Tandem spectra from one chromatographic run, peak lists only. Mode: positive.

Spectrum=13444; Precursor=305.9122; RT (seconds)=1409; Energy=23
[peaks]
63.9095,217
122.8457,185
151.0063,209
202.0777,999
203.7828,194

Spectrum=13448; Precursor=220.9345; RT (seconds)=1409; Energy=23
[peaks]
59.9072,142
63.9478,147
90.9765,999
165.0553,193
202.0773,908

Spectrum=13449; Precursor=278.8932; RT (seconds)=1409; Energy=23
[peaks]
80.9479,211
158.8526,184
202.0777,999
203.0814,172

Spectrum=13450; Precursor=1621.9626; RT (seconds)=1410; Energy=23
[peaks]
160.7548,194
167.1229,244
202.0777,999
249.1091,210
617.3699,215
946.4520,248
1621.9706,865

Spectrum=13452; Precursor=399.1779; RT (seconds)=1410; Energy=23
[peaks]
59.9372,22
104.9243,20
108.9790,19
119.9625,23
202.0778,102
273.7437,20
367.9242,19
369.7009,20
370.8823,23
399.1775,999

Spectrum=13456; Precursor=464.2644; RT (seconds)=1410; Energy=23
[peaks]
122.0455,140
132.0155,168
136.0906,165
202.0775,999

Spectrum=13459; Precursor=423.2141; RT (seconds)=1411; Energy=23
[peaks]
53.8996,81
56.0607,88
82.8809,84
142.0320,84
202.0777,326
226.2890,92
261.2787,83
291.8065,92
423.2130,999

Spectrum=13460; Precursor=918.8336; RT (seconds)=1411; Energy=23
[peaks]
202.0777,999
210.2390,205
280.7635,244
428.4837,224
915.5064,256

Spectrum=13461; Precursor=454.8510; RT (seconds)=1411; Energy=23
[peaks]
67.9361,274
83.9881,242
120.1015,238
202.0777,999
311.7994,246
427.1377,294

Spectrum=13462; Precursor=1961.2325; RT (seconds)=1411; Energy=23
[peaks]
151.9773,275
187.5169,252
202.0782,999
242.9155,222
385.0843,231
478.0968,231
560.1426,265
870.8581,241
1193.6897,233
1772.6934,237

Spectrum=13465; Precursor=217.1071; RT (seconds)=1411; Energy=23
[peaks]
71.0434,186
86.9949,152
155.9433,174
202.0773,962
203.0822,284
217.1063,999

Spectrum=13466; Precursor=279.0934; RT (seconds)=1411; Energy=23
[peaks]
55.9765,184
80.9477,185
81.9675,173
102.0519,150
202.0775,755
203.0813,163
279.0934,999

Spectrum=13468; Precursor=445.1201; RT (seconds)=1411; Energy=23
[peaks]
65.0024,202
71.0417,168
75.8946,194
80.9477,187
141.9862,194
202.0773,999
214.8542,198
227.0313,174
240.2535,202
256.9570,172
267.1284,181
359.0285,270
379.0019,205
383.2769,211

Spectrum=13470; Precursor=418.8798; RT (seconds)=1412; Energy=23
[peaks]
60.0396,196
106.9475,225
111.9275,197
202.0777,999
250.3115,222
252.1321,200
269.8306,217
317.0667,235
350.8919,387
377.6807,200

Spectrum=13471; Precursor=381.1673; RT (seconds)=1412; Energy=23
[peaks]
69.9479,54
100.9263,51
202.0777,255
381.1667,999

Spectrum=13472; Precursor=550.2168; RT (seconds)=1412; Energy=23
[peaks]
62.9789,181
69.9032,171
111.1413,190
187.9027,173
202.0776,999
255.0066,162
277.1351,194
456.4859,165
500.1394,171

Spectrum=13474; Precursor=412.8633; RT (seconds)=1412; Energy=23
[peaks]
63.0353,248
81.0369,218
148.8514,186
202.0775,999
282.9059,324
288.8587,206
315.1293,198

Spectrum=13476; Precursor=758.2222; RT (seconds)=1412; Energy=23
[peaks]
167.0558,113
202.0780,162
221.0846,103
239.0950,248
281.0509,280
295.1037,84
299.0619,999
341.0184,101
355.0695,447
359.0285,255
415.0367,404
429.0883,611
503.1065,499
758.2227,120

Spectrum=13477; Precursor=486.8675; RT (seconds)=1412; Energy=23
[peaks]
59.0854,164
67.9145,184
76.8716,193
107.0114,187
109.9625,166
202.0779,999
242.2644,171
336.2306,180

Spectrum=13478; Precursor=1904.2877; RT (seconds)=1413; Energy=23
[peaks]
173.5716,201
178.6721,168
202.0778,999
214.0664,195
245.9740,185
316.4665,232
631.2372,227
1382.7181,200

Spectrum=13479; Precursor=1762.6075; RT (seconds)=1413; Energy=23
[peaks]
165.1378,263
165.3010,227
180.0159,238
189.6185,236
202.0779,999
229.8212,262
230.1279,254
294.1775,241
340.6652,257
595.7593,251
849.9677,275
864.4739,249
881.0213,258
1579.9408,270

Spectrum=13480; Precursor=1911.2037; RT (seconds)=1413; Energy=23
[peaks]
202.0778,999
320.8716,322
348.0791,359
705.4082,302
764.1660,279
1329.7786,342
1431.0870,329
1824.4045,329

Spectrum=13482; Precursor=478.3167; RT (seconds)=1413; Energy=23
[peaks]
58.9673,273
149.0575,181
202.0776,999
271.7018,188
273.7649,221
294.1054,215

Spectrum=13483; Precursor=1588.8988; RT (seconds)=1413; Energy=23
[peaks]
151.3063,252
160.9263,228
167.2323,267
181.2679,230
202.0780,999
216.6309,235
332.9612,252
337.8777,250
738.6134,250
1144.1542,293
1247.8528,251
1570.9259,263

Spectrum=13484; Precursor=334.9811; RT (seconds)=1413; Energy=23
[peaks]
118.0642,187
202.0778,999
205.0229,302
258.2371,169

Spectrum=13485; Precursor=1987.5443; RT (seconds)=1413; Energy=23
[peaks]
163.9843,184
164.9785,196
194.0545,208
202.0770,999
305.7203,205
581.6058,228
684.9227,231
897.3453,216

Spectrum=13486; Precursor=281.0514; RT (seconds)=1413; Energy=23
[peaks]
54.9829,158
191.8725,150
202.0774,999
281.0519,360

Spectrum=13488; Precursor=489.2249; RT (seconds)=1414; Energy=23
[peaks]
52.0194,66
62.0222,73
63.9409,66
78.9042,76
202.0778,268
321.1313,71
489.2242,999

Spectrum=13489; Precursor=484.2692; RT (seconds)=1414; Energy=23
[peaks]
65.0321,242
80.1001,210
150.9102,205
202.0777,999
322.0157,223
446.4204,203

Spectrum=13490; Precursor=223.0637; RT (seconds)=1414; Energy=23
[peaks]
153.9654,134
202.0777,619
223.0634,999

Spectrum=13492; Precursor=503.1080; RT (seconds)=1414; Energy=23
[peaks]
66.9132,183
135.9581,169
149.0448,319
202.0775,999
217.9988,165
237.9963,205
239.0958,252
281.0518,309
299.0623,616
299.8287,175
359.0287,244
415.0370,574
456.0119,193

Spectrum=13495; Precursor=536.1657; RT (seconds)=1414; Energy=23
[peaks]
124.1286,187
141.8871,195
177.1021,188
185.0118,217
190.1543,184
202.0774,888
203.0828,191
257.2529,194
281.0507,271
299.0621,999
415.0372,524
503.1073,480

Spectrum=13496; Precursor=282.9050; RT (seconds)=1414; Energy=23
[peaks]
68.0288,187
75.0478,180
202.0777,999
203.0825,201

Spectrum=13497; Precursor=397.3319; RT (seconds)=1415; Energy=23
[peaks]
108.9547,199
199.2152,223
202.0781,999
368.9435,209
397.3320,444

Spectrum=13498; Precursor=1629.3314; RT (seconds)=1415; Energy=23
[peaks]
202.0774,999
212.2575,237
224.7390,244
299.2117,208
306.9090,212
515.4576,208
721.1873,279
779.4178,229

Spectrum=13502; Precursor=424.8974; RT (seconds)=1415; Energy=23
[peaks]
201.1945,334
202.0778,999
203.0813,502
258.8541,289
356.8474,412
405.8944,298

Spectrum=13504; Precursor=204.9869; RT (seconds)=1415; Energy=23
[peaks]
54.9909,82
55.9894,78
58.8972,103
80.0500,85
83.0992,90
88.9780,151
150.1784,87
202.0779,391
204.9868,999

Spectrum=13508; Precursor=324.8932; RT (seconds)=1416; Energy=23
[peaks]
57.9116,169
177.9102,201
190.2401,229
202.0774,999
211.9810,184

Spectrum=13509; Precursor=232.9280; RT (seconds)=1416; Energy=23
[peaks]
88.9780,307
156.0542,260
202.0777,999
203.0811,231
232.9298,475

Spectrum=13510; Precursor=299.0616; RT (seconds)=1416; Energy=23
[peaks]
202.0779,999
265.2972,184
299.0617,389

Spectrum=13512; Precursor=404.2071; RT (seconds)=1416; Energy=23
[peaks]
53.0491,205
53.8932,207
85.9955,228
151.8908,244
202.0782,999
284.9380,225
353.8148,246

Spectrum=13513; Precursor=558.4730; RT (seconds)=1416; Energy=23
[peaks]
94.9142,205
202.0782,999
203.0851,236
220.2632,189
309.8182,211
521.2881,221

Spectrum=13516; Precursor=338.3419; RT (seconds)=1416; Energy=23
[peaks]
54.9448,222
114.8705,168
138.1158,212
202.0777,999
203.0844,171
227.0819,194
232.8616,178
338.3420,520

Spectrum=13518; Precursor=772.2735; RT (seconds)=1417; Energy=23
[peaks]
80.9478,184
107.9671,181
130.0841,155
202.0778,999
239.0941,172
241.1590,153
295.1034,251
304.2086,190
340.0534,157
541.9562,173
668.9952,161

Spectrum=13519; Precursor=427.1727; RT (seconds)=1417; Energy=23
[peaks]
50.0052,156
70.0613,133
153.0121,132
185.1987,134
202.0778,689
216.0116,147
218.8746,136
229.1697,136
311.7457,147
407.7566,148
427.1719,999

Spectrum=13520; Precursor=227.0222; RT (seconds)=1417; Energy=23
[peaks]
99.0104,318
112.1062,265
154.1580,252
172.1039,224
202.0777,999
213.8344,253

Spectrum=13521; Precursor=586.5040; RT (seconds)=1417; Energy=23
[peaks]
202.0776,999
203.0824,180
218.8445,149
248.8456,143
291.9848,149
519.3884,179
570.1067,145

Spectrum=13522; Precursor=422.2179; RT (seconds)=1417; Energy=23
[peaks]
202.0778,999
302.9383,247
336.3684,269
336.7000,324
370.9326,293

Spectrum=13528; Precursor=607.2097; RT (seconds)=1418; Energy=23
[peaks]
100.1309,215
202.0777,999
294.2741,260
399.2041,224

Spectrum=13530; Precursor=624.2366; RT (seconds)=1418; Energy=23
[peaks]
202.0776,999
221.0845,295
228.9284,214
239.0947,250
327.2178,244

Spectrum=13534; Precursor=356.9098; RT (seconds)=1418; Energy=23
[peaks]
110.0669,220
119.0124,248
131.0520,222
156.8898,204
186.0975,208
202.0780,999
237.1998,217
257.8967,203
328.0519,210

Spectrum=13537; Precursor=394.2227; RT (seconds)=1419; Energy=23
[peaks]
98.9348,195
180.0491,188
202.0776,999
208.0307,201

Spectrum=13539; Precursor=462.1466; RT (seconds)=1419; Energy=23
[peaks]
56.5692,200
69.5633,211
87.5282,213
103.6310,217
128.3805,220
151.7774,237
163.6231,199
171.2359,197
202.0777,999
258.2545,196
459.3617,224

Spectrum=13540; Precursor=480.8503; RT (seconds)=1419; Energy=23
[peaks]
117.0102,198
117.1371,222
202.0777,999
282.9050,373
296.8554,236
330.8700,210
367.2388,227

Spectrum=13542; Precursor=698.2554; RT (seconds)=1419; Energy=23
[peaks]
164.8322,223
202.0777,999
221.0846,500
295.1033,720
369.1234,565
507.7321,260

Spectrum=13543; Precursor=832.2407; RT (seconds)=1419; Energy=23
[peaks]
149.0452,65
202.0777,282
221.0845,139
227.9411,61
239.0955,116
281.0514,166
299.0625,252
355.0701,999
359.0291,125
363.3531,57
415.0377,124
429.0895,142
503.1083,79
554.1111,62

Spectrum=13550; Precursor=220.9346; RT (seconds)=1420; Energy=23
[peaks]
90.9766,999
128.9012,134
155.1327,131
184.9885,131
197.0677,124
202.0777,527

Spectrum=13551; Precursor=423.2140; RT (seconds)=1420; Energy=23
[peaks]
104.0025,246
133.0142,276
156.9807,238
166.0404,235
202.0775,999
203.0829,292
220.8376,229
255.8331,222
333.6994,245
373.1572,211

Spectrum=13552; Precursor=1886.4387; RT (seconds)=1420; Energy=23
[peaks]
170.8262,233
174.6911,252
180.8045,245
186.5970,229
202.0784,999
266.0692,250
307.8754,233
417.1322,261
506.4796,251
862.9160,232
1169.0653,255
1177.4637,283
1233.8671,298
1414.9370,245

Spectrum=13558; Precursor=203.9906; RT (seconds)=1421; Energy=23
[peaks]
47.9453,182
55.0100,150
61.0021,135
137.1125,151
202.0779,559
203.9912,999

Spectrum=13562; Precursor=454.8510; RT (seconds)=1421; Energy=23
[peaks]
54.0226,218
63.0337,208
163.8183,202
202.0780,999
280.1025,221
319.3087,206
399.9173,196

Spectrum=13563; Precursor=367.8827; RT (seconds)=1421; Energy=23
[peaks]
50.4734,241
51.8130,245
52.3173,259
84.8157,301
85.2589,256
87.5938,227
95.4910,317
111.5735,270
128.7149,256
128.8031,317
168.4919,300
202.0777,999
203.0820,372
273.2569,275

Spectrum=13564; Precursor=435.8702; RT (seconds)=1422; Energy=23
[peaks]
161.0318,225
202.0780,999
307.0900,234
344.2867,209
368.1438,258
417.7656,256
425.7065,248

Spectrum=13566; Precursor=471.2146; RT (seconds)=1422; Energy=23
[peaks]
89.0514,203
115.9527,208
173.8137,189
202.0775,999
203.0845,162
228.0868,212
340.9739,199
424.0666,205
471.2140,757

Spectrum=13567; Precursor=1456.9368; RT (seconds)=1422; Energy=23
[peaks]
185.0869,218
202.0779,999
598.8012,238
706.8260,254
729.6116,236
1365.0576,322
1399.0083,277

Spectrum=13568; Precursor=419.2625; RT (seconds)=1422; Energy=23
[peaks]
50.0570,198
67.9742,183
90.9767,245
202.0778,999
262.1882,187
305.6830,215
331.8836,261
354.3178,186

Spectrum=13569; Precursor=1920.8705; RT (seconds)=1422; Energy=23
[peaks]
183.0641,171
202.0780,999
279.8312,186
411.8057,173
625.7701,203
1471.3470,214
1895.0547,223
1917.0952,190

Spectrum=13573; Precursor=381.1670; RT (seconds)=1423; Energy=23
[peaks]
62.9078,49
137.9537,51
137.9633,54
202.0782,257
203.0818,58
381.1669,999

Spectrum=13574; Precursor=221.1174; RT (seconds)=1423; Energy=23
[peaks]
52.9817,51
90.9765,299
187.8012,64
202.0778,215
217.1718,60
221.1172,999

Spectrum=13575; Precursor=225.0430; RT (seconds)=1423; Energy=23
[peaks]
55.9778,207
153.9479,178
202.0778,999
225.0428,964

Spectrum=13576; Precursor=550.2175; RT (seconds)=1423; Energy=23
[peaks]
64.9936,151
87.0854,178
115.1275,157
168.9317,200
202.0776,999
278.8640,168

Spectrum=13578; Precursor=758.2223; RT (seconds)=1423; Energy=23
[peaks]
149.0449,75
167.0555,102
202.0780,146
221.0847,155
225.0435,92
239.0950,195
281.0511,324
299.0616,999
341.0186,85
355.0696,391
359.0283,385
415.0363,364
429.0886,584
503.1071,570

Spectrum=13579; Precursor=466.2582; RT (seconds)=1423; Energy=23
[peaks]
51.0646,238
52.0018,220
64.0674,248
69.0003,226
77.9230,232
96.8925,259
101.9295,228
142.9557,265
148.1807,257
202.0778,999
345.8148,246

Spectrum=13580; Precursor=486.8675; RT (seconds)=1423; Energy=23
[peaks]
101.0419,159
202.0777,999
203.0816,286
416.7158,154

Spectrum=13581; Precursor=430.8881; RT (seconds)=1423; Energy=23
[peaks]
68.9983,162
101.9375,161
170.0710,203
193.2276,203
202.0776,999
233.0540,206
257.3183,222
359.0293,241
361.0251,477

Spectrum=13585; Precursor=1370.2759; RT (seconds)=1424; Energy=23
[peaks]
142.2923,239
202.0782,999
460.3806,257

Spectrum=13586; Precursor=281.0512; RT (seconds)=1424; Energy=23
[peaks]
55.9413,158
65.6760,148
78.4422,156
85.5974,141
89.5909,157
105.7180,166
112.7209,150
179.7380,144
202.0779,999
233.5069,185
243.3365,196
281.0515,571

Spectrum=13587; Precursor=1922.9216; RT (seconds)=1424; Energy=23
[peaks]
156.7225,263
165.7661,239
175.3806,254
181.4265,238
199.2700,245
202.0777,999
275.2281,267
351.0865,253
448.1040,265
634.2523,266
769.6644,226
771.5400,245
1230.8258,246
1276.1335,278

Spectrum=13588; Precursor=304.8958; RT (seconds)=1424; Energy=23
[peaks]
88.9782,302
116.9973,223
152.8654,232
198.7944,201
202.0775,999
203.0835,218
246.0811,236

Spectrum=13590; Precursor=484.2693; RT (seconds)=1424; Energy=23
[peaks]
91.8927,177
147.0621,141
169.1132,160
202.0777,999
203.0838,153
320.9120,142
353.3007,157
453.0459,146
484.2751,261

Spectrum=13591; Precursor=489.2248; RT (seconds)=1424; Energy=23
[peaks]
51.9901,51
76.9818,60
80.1162,56
119.0280,63
202.0777,295
489.2246,999

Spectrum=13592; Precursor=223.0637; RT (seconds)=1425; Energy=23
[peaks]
202.0775,760
214.8422,150
223.0632,999

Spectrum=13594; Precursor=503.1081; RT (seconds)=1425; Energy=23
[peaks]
149.0450,276
167.0554,308
202.0775,825
259.8662,175
281.0516,330
299.0623,999
307.2970,206
359.0291,173
415.0358,667

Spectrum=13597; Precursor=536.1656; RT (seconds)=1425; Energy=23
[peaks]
129.0396,185
202.0777,782
203.0808,210
273.8351,164
281.0528,281
299.0616,999
415.0363,412
480.1190,166
503.1101,190
523.8170,176
534.5831,202

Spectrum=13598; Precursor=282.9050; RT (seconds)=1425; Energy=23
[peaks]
85.0653,183
113.0397,165
202.0781,999
203.0835,236
212.8094,160
214.9179,249
228.9396,227

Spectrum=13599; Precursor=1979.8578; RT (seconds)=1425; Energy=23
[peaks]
167.3665,263
187.4771,243
200.3562,251
202.0780,999
245.8789,238
260.5015,298
353.1920,278
471.1455,286
541.5837,241
577.3846,278
622.8775,295
761.5880,300
959.2152,254

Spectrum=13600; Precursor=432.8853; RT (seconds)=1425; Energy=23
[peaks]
51.0347,151
55.9821,161
73.9097,173
94.0461,173
109.0427,176
150.8411,157
163.1234,182
202.0773,999
329.9136,171

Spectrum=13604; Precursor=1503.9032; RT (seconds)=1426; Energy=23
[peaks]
202.0780,999
228.5010,311
360.0219,324
382.0314,327
579.6664,339
894.5681,316
1305.9319,355

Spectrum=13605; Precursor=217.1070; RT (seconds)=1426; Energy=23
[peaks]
58.9398,169
61.0422,175
155.0702,197
202.0778,847
203.0834,168
217.1065,999

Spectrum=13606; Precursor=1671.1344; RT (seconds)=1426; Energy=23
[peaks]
191.8854,296
202.0782,999
241.0717,319
245.2571,298
274.8053,357
336.6185,417
370.5811,516
1161.1575,330
1223.2742,355
1320.4945,373

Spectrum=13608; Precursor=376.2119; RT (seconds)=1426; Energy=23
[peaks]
106.9594,192
202.0777,999
223.1089,259
280.8259,226

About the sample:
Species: Homo sapiens
Mass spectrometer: Thermo Orbitrap Exploris 240
Preparation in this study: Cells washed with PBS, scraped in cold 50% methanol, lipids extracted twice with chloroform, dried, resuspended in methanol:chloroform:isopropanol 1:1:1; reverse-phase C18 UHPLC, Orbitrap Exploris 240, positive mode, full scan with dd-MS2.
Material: cultured fibroblast cells
Treatment: HCMV infection (TB40/E-GFP)
Time: 24 hours post infection
Strain: HFF-hTERT fibroblasts
Study: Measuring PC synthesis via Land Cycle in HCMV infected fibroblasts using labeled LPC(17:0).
